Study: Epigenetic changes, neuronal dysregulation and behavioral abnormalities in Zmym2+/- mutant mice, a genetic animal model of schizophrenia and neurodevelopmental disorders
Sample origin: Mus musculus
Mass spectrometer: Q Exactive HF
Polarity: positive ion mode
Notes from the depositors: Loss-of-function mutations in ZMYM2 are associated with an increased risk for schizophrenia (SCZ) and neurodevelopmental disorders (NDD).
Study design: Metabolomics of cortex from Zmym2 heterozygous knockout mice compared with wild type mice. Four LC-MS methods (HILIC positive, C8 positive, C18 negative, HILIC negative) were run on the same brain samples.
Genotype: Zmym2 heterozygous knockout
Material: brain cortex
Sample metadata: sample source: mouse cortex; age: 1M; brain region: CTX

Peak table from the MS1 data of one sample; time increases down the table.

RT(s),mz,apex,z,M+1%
355,166.072,1.3e6,1,6
355,258.279,1.1e6,1,18
355,136.062,3.1e5,-,-
355,501.426,2.9e5,1,33
355,224.113,2.8e5,-,-
355,124.087,1.7e6,-,-
355,244.263,1.4e6,1,17
355,288.280,3.2e5,-,-
355,72.072,2.7e5,-,-
356,125.071,9.6e5,-,-
356,388.254,4.1e5,-,-
356,430.389,1.9e6,1,27
356,312.362,8.3e5,1,29
356,242.284,7.4e5,1,21
356,304.284,2.8e5,-,-
357,280.263,8.4e5,1,24
357,200.237,6.1e5,1,16
357,136.062,2.6e5,-,-
357,137.046,1.5e6,-,-
358,144.982,2.7e6,-,-
358,428.373,1.7e6,1,32
358,244.227,5.6e5,1,16
358,400.378,2.3e5,1,34
358,165.114,2.0e6,-,-
359,72.566,5.4e5,-,-
359,232.254,2.8e5,-,-
359,166.098,6.4e5,-,-
359,213.114,2.7e5,-,-
360,402.357,2.3e6,1,22
360,125.071,8.5e5,-,-
360,284.331,8.4e5,-,-
360,215.256,9.2e5,-,-
360,72.071,3.4e5,-,-
360,473.333,3.0e5,1,26
360,165.114,2.3e6,-,-
360,554.287,2.6e5,1,31
361,124.087,1.9e6,-,-
361,182.985,6.5e5,1,5
361,159.113,4.7e5,-,-
361,372.347,2.8e5,1,29
361,113.054,9.6e5,-,-
361,266.075,2.0e6,-,-
361,282.048,7.6e5,1,11
361,111.092,6.7e5,-,-
361,318.300,4.1e5,1,20
361,113.048,3.2e5,-,-
362,113.054,1.2e6,1,7
362,509.160,9.5e5,-,-
362,288.253,4.2e5,1,17
362,146.980,1.2e6,-,-
363,165.114,2.3e6,-,-
363,245.090,3.1e5,-,-
363,108.081,2.8e5,-,-
363,246.097,2.5e5,-,-
363,196.170,9.5e5,-,-
363,288.299,3.0e5,-,-
363,231.124,2.3e5,-,-
363,100.076,2.2e6,-,-
364,165.114,2.3e6,-,-
364,125.071,7.9e5,-,-
364,272.150,7.0e5,1,17
364,194.093,4.9e5,1,15
364,360.150,3.6e5,1,16
364,146.980,1.5e6,-,-
364,116.107,5.8e5,-,-
364,374.326,3.7e5,1,26
365,262.238,3.4e5,-,-
365,202.217,2.6e5,-,-
365,111.092,7.8e5,-,-
365,182.985,6.3e5,-,-
366,101.071,3.0e5,-,-
366,159.028,2.9e5,-,-
366,124.087,2.5e6,-,-
366,365.105,2.0e6,1,14
366,141.959,3.9e5,-,-
366,291.070,3.1e5,1,13
366,277.089,1.5e6,1,11
366,231.135,9.4e5,-,-
366,293.063,4.3e5,1,10
366,381.079,3.4e5,1,13
366,307.044,2.4e5,1,14
366,172.206,7.6e5,-,-
367,124.087,3.5e6,-,-
367,126.022,3.4e6,-,-
367,182.191,7.7e5,1,16
367,182.985,5.3e5,1,8
367,116.107,9.9e5,-,-
367,148.060,4.5e5,-,-
367,187.999,2.3e5,-,-
367,146.980,1.9e6,1,5
368,165.114,2.4e6,-,-
368,196.170,9.1e5,-,-
368,182.191,8.4e5,1,15
368,125.071,8.2e5,-,-
368,172.206,7.1e5,1,12
368,116.107,1.2e6,-,-
368,471.183,5.0e5,1,21
368,123.056,4.5e5,-,-
368,108.011,1.1e6,-,-
369,148.004,1.1e6,-,-
369,228.098,9.2e5,1,13
369,158.027,4.5e5,-,-
369,455.189,2.9e5,-,-
369,203.139,2.9e5,-,-
369,258.108,2.6e5,-,-
370,334.295,9.3e5,1,26
370,318.300,4.9e5,-,-
370,108.011,3.2e6,-,-
370,251.045,4.3e5,-,-
371,143.049,2.2e6,-,-
371,150.000,2.7e5,-,-
371,80.964,2.7e5,-,-
371,697.601,2.3e5,-,-
371,688.587,1.5e6,1,58
371,502.070,1.3e6,-,-
371,689.088,4.9e5,-,-
372,143.049,2.5e6,-,-
372,127.019,1.6e6,1,11
372,518.093,6.8e5,1,14
372,252.033,3.9e5,-,-
372,630.072,2.5e5,-,-
372,626.581,2.4e5,-,-
372,127.022,3.4e6,-,-
372,167.049,2.0e6,-,-
372,697.100,5.5e5,1,61
372,254.036,4.5e5,-,-
372,432.280,2.6e5,-,-
372,751.094,2.2e6,-,-
372,753.090,5.5e5,1,18
372,168.044,4.4e5,-,-
373,252.036,1.3e6,-,-
373,751.595,4.3e5,1,40
373,759.608,3.3e5,1,78
373,690.087,2.7e5,2,83
373,768.121,2.7e5,2,85
373,255.028,2.5e5,-,-
373,128.026,2.8e6,-,-
373,503.062,2.7e6,1,9
373,503.071,3.5e5,-,-
373,466.329,1.5e6,1,25
373,752.094,7.1e5,-,-
373,215.093,1.1e6,-,-
373,530.325,8.5e5,-,-
373,163.978,5.0e5,-,-
374,251.045,4.7e5,-,-
374,137.046,2.7e6,-,-
375,116.107,1.6e6,-,-
375,464.314,1.5e6,1,26
375,224.113,5.7e5,-,-
375,86.060,2.5e5,-,-
375,240.109,5.7e5,-,-
375,148.061,1.5e6,-,-
375,147.077,7.9e5,-,-
376,103.956,5.3e5,-,-
376,122.097,3.4e5,-,-
376,220.968,2.3e5,-,-
376,116.107,2.0e6,-,-
376,111.092,9.9e5,-,-
376,244.093,2.2e6,-,-
376,398.033,1.2e6,1,9
376,523.048,7.6e5,1,6
376,163.978,6.5e5,-,-
376,204.056,5.8e5,-,-
376,773.076,4.9e5,1,20
376,273.018,4.0e5,-,-
376,105.954,2.5e5,-,-
377,196.170,8.6e5,-,-
377,194.093,8.7e5,-,-
377,87.055,4.3e5,-,-
377,269.088,7.7e5,-,-
377,152.057,3.6e5,-,-
377,84.044,3.4e5,-,-
377,438.298,3.3e6,1,25
377,148.061,3.3e6,1,6
377,100.076,2.1e6,-,-
377,570.283,1.6e6,1,29
377,144.175,1.1e6,1,10
377,130.050,9.8e5,-,-
377,134.045,4.6e5,-,-
377,187.999,2.3e5,-,-
378,176.056,3.7e5,-,-
378,198.097,4.7e5,-,-
378,165.114,2.2e6,-,-
378,111.092,1.1e6,-,-
378,198.038,8.4e5,-,-
378,284.099,6.3e5,-,-
378,184.074,5.6e5,-,-
378,127.073,3.4e5,-,-
378,74.097,3.0e5,-,-
378,347.254,2.4e5,1,28
379,112.051,2.0e6,-,-
379,147.077,1.1e6,-,-
379,130.050,1.0e6,1,8
379,194.093,1.0e6,-,-
379,87.055,5.3e5,-,-
379,265.082,3.0e5,1,15
379,125.084,2.7e5,-,-
379,403.011,2.5e5,-,-
379,132.102,2.9e5,-,-
379,383.116,1.2e6,1,10
